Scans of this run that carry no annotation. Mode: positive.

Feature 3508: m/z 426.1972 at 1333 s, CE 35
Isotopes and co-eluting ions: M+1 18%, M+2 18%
143.1060=2
161.0957=3
231.0760=14
324.8503=2
355.1023=3
372.1970=5
373.0119=32
390.0559=12
390.8874=100
394.8869=1
408.1172=8
408.8050=13

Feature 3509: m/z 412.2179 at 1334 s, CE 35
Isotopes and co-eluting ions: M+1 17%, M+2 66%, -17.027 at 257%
325.0873=1
365.9992=2
367.0815=1
377.1863=9
392.3471=1
393.7993=7
394.8886=100
403.8192=3

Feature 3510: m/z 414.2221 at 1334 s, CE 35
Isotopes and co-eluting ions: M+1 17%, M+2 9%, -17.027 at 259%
378.8981=16
394.3576=2
396.2196=15
396.9099=100

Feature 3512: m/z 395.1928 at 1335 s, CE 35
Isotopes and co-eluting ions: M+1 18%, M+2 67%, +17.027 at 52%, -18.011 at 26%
127.1450=2
147.0309=16
230.9868=11
248.9960=9
333.1389=3
340.8816=6
358.2859=2
358.9720=12
376.3043=11
376.9561=100

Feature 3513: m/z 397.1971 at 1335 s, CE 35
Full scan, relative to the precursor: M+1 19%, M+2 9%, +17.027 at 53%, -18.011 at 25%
127.1302=2
129.1460=3
147.0798=2
149.1002=10
231.0173=11
233.0266=3
239.1253=1
248.9264=4
250.9149=4
311.1523=2
335.1836=3
341.0771=3
342.6970=3
356.0215=1
358.8166=4
360.3451=2
361.0314=10
376.7537=7
379.0851=100
388.0227=1

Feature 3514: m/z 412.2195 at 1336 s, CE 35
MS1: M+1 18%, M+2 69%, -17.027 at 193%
377.0453=16
394.8865=100
403.8582=1

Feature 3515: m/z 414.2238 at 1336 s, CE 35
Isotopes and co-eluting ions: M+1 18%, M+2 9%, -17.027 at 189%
379.1817=16
396.2120=18
396.9823=100

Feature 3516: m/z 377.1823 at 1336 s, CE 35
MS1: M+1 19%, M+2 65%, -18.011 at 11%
127.0411=6
187.1834=5
213.0625=2
231.1453=72
237.0118=4
255.0667=2
297.0569=1
315.1029=10
323.1294=2
340.0657=2
340.9107=21
358.9830=100

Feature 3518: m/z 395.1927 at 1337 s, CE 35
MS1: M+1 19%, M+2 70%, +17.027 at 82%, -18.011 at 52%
129.0633=1
147.0797=5
231.0652=7
249.0338=3
333.1172=1
359.2409=9
376.9327=100

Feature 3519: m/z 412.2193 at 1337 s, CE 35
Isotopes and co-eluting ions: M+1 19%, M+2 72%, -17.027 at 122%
376.9461=24
394.3431=24
394.9688=100

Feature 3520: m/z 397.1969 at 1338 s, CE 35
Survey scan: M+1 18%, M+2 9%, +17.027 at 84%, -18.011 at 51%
230.9962=6
311.0736=1
335.2647=1
360.9140=11
376.7788=2
378.9140=100

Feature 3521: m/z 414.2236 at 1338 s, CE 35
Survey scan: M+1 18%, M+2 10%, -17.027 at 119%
341.2016=1
379.0691=27
396.4002=27
397.0019=100

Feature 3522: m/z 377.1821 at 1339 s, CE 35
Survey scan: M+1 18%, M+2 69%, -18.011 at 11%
127.0840=4
187.1561=3
212.9787=2
231.0341=66
237.2413=3
255.1402=2
297.3066=2
315.2720=9
323.2436=2
340.2271=4
340.8448=16
358.9560=100
368.1863=1

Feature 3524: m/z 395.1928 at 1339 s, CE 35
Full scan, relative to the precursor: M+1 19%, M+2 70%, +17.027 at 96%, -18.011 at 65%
147.0532=2
231.0547=5
341.0836=1
359.0125=11
376.9154=100

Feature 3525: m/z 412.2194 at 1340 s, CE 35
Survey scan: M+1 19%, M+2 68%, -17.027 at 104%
358.7627=1
376.9434=25
394.2839=16
394.9459=100

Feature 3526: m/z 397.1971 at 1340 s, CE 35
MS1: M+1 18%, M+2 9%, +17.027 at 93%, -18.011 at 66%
148.9630=1
231.0450=5
361.1486=11
377.1071=2
378.9547=100

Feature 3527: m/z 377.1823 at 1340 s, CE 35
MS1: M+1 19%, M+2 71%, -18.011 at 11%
127.1240=4
147.0444=1
187.0360=5
213.1554=2
231.0864=81
236.9980=4
255.2131=3
315.2047=13
323.0560=1
340.1859=6
340.9241=23
359.1357=100

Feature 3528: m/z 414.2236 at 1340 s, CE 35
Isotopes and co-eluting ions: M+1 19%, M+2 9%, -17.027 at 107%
379.1759=19
395.2397=1
396.3018=20
396.9114=100

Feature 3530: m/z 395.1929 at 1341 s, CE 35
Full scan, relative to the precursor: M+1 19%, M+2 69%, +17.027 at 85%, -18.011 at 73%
146.9886=2
231.1457=5
341.0718=2
359.0357=12
376.3562=12
377.0164=100

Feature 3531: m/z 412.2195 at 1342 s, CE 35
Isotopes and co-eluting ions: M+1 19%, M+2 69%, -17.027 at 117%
376.4208=3
377.0703=21
394.2314=14
394.9045=100

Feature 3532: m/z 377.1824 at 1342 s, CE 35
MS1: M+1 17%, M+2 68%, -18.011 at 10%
127.0746=3
187.0947=4
213.0679=2
231.1003=73
236.9969=4
255.1964=2
315.2278=12
323.2371=1
340.1579=3
340.8763=19
358.9334=100

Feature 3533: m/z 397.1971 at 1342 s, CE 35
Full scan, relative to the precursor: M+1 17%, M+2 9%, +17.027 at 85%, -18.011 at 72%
149.0629=2
231.1262=5
342.7061=2
361.1852=9
376.7953=1
378.9659=100

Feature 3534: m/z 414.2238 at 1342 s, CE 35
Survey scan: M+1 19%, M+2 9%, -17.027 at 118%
379.0086=29
396.3119=22
396.9787=100

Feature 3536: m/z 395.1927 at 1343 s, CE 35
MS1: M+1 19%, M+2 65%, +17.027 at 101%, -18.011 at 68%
147.1742=2
231.1060=4
358.3585=1
359.0395=11
376.9173=100

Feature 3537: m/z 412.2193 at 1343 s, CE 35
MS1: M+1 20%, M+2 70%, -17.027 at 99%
376.9655=21
394.8266=100

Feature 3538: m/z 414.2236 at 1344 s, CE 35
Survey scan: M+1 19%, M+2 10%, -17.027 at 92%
378.9975=20
396.7980=100

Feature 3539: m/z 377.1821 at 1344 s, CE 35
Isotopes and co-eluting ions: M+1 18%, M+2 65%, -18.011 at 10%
127.1548=4
187.1792=4
213.0256=2
231.0704=67
237.2186=3
255.2098=2
315.1273=11
323.1278=2
340.2514=7
340.9755=17
358.9323=100

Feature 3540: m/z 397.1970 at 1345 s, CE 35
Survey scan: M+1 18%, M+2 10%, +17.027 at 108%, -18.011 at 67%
148.9137=2
231.0800=5
343.1373=1
361.1195=11
377.1413=1
378.9455=100

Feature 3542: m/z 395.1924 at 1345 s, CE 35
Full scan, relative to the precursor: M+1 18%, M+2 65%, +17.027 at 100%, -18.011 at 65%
147.0355=3
231.0597=5
249.0080=1
340.8872=2
359.1695=12
376.3899=15
377.0026=100

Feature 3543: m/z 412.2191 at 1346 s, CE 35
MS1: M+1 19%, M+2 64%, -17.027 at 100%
377.0392=18
394.8900=100

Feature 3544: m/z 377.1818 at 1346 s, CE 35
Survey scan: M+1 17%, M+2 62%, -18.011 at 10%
127.1494=3
129.1460=1
187.2313=4
213.1053=3
231.0301=72
237.2132=3
249.0698=2
255.1444=2
315.1872=10
340.0317=4
340.8897=20
358.9519=100

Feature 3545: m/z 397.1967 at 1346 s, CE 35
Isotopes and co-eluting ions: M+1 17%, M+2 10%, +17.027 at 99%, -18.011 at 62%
149.1708=2
231.1769=5
248.9736=1
310.3160=1
343.0918=2
355.8013=3
361.0549=17
376.6980=3
378.4508=29
379.1773=100

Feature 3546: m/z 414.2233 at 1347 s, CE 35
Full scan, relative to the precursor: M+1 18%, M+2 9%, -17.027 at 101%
360.7487=1
378.9568=22
396.1810=15
396.9754=100

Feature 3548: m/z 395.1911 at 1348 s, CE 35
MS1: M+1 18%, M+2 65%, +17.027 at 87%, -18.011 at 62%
129.1501=2
147.0604=5
231.1970=5
249.1276=2
340.8994=1
359.1291=9
376.2648=14
376.9911=100

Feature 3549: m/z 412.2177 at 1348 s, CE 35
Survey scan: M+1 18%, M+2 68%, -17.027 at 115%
353.4047=1
376.4503=5
377.0708=21
394.1428=11
394.9002=100
403.2095=1

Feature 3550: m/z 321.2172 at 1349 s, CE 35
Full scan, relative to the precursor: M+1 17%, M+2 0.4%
120.1254=100
128.1086=2
146.1638=27
149.1313=1
156.0525=2
157.1756=4
164.0425=4
166.1822=73
192.0899=24
206.2609=1
216.1592=19
220.2431=1
234.2246=50
243.9527=1
262.1455=13
275.2130=12
280.1733=3
297.7955=1
303.1458=6
312.2357=2

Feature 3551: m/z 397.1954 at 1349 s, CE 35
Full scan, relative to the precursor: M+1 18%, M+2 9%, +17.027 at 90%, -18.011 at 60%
129.0584=4
147.0414=1
148.9948=5
183.2272=1
231.0421=6
233.0714=2
248.9871=3
310.2652=3
310.9190=1
341.0972=1
342.7824=2
351.0493=2
352.2500=2
353.1853=1
355.7509=4
356.3652=2
360.9490=11
362.2491=1
376.8219=9
378.4681=34
379.0795=100
380.1646=1
381.6707=1
387.7045=6
388.6673=1

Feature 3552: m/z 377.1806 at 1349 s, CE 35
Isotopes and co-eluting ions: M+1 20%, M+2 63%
109.0806=2
127.1424=6
129.1562=5
169.1867=1
187.1446=4
213.0569=3
231.0076=76
237.1892=6
249.0569=13
255.1323=2
315.2348=14
323.2539=1
330.9165=2
332.0150=1
335.7792=2
339.9738=4
340.8930=24
345.0365=1
358.3319=11
359.0308=100
361.0564=1
368.3746=2

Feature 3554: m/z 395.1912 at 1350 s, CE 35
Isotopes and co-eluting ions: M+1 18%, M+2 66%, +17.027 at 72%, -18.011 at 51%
129.0530=5
145.1089=1
147.1181=7
229.0460=1
231.0683=7
248.8846=4
353.1263=2
358.9396=9
376.4150=32
377.0259=100
377.8731=1
380.0139=1
385.0414=1
385.8747=1

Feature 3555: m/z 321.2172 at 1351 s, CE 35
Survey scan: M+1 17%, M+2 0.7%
120.1264=100
128.0924=2
131.1302=2
146.1540=29
147.9986=1
149.0558=2
156.1866=4
164.0412=5
166.1230=81
190.8317=1
192.1069=25
234.1393=43
258.2002=1
261.0253=2
262.2158=14
275.1524=13
276.2325=2
279.8181=10
285.0545=2
290.9255=1
297.8401=2
303.1347=11
311.8235=2

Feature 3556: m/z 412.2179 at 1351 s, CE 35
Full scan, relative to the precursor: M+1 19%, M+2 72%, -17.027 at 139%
275.1760=2
291.1255=1
307.9034=1
325.1077=2
331.3452=1
365.9222=2
367.2121=2
370.7314=1
376.9553=25
391.4820=1
394.2467=25
394.9260=100
402.7238=3
403.6917=2

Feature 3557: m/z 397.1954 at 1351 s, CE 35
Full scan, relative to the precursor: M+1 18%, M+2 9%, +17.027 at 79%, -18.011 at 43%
129.0730=4
146.9921=1
148.1209=1
149.0173=4
189.2098=1
231.0436=5
248.8032=4
259.1208=1
285.1643=1
307.0829=1
310.2435=3
311.1256=2
323.0093=1
343.0020=3
351.1073=2
352.0496=1
353.0257=1
355.1154=2
356.0109=8
358.6703=2
361.1077=9
376.3089=2
376.9543=7
378.9140=100
387.4771=4

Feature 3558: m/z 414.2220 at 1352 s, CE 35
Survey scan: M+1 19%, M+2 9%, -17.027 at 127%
277.0468=1
293.2187=1
299.1602=1
325.2402=2
327.3883=2
332.3905=1
337.9558=1
350.3710=1
351.0950=2
361.1026=2
367.9845=2
371.1550=5
373.0570=2
378.9508=33
382.1451=1
385.9186=2
391.0690=2
394.3576=2
396.3454=42
397.1028=100
398.9564=3
402.6658=1
403.9724=2
405.1574=7

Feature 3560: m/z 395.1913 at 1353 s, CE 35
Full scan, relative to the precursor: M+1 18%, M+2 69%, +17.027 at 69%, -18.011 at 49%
127.0870=1
129.0087=5
145.0217=3
147.1926=6
213.1070=1
230.8766=7
248.9500=9
333.0437=1
341.2072=2
348.8416=2
353.0919=2
354.3398=1
358.8628=13
375.0067=2
376.3434=21
377.0072=100
378.1214=2
380.8944=1
385.0982=4
386.2898=3

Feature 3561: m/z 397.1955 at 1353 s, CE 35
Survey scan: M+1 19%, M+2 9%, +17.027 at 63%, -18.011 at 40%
129.0836=2
148.9795=4
231.0519=6
233.0954=1
249.0641=6
251.0874=2
261.1151=1
309.1697=2
310.1384=3
311.1201=4
313.1878=2
318.9041=2
340.7198=3
350.2007=1
351.0104=3
352.3159=2
356.3894=3
360.8580=13
373.0206=1
373.8991=3
375.9763=4
376.8079=17
378.9058=100
379.9531=2
381.8574=2
387.3774=5
388.1918=4

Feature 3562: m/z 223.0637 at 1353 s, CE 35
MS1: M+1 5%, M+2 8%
205.2599=1
207.0603=100
209.0942=11

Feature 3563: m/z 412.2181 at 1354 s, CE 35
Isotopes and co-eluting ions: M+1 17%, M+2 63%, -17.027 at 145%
127.1218=2
234.0410=1
247.2227=1
263.2588=1
275.9341=1
283.0714=2
322.0107=1
330.9412=1
353.3234=3
366.8293=2
368.1796=1
370.8711=1
376.3565=7
377.0965=19
380.1805=2
388.8958=2
391.9642=3
394.3278=41
394.9940=100
403.3450=4

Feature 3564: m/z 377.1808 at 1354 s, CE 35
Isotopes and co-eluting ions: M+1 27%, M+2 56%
127.1165=8
129.1255=10
145.1932=1
165.1734=1
187.1618=4
212.9890=3
231.0057=82
237.1445=6
248.2782=5
249.0259=26
255.0572=2
307.8005=1
315.2650=11
317.3185=5
323.1968=4
331.2208=3
332.3648=3
333.2220=2
335.9316=4
341.3240=3
345.8543=4
351.2572=3
356.4363=3
358.2367=4
359.0430=100
360.0939=1
361.1309=2
368.3712=5

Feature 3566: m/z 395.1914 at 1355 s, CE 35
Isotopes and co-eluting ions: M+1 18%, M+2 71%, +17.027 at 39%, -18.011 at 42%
127.1506=2
145.0421=3
145.9863=1
146.9817=4
231.0024=21
248.9227=22
340.9208=1
349.1196=2
358.9461=8
376.1925=27
376.9193=100
378.1557=1
384.9465=2
385.7916=1

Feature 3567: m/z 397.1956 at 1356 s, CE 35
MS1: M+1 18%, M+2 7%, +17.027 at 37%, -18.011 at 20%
129.0770=6
149.0125=5
212.9456=1
231.0165=30
232.0544=1
233.0944=2
248.9052=27
250.1611=2
251.1382=8
310.3184=2
311.1667=2
335.1417=2
341.0625=2
344.0099=1
351.4035=4
353.1228=2
354.0695=1
355.3528=3
356.1671=6
358.9427=9
361.1099=6
376.0082=14
376.7634=100
378.1474=17
379.0307=68
386.7522=2
387.8803=5
388.7441=2

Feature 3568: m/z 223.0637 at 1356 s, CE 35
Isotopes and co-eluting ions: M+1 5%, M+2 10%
205.2215=1
207.0970=100
209.0401=12

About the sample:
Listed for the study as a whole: Physcomitrium patens, blank sample
Mass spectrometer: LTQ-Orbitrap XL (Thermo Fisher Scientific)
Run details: organism: Physcomitrium patens; tissue: gametophore; strain: Gransden; treatment: 18O treatment
Study: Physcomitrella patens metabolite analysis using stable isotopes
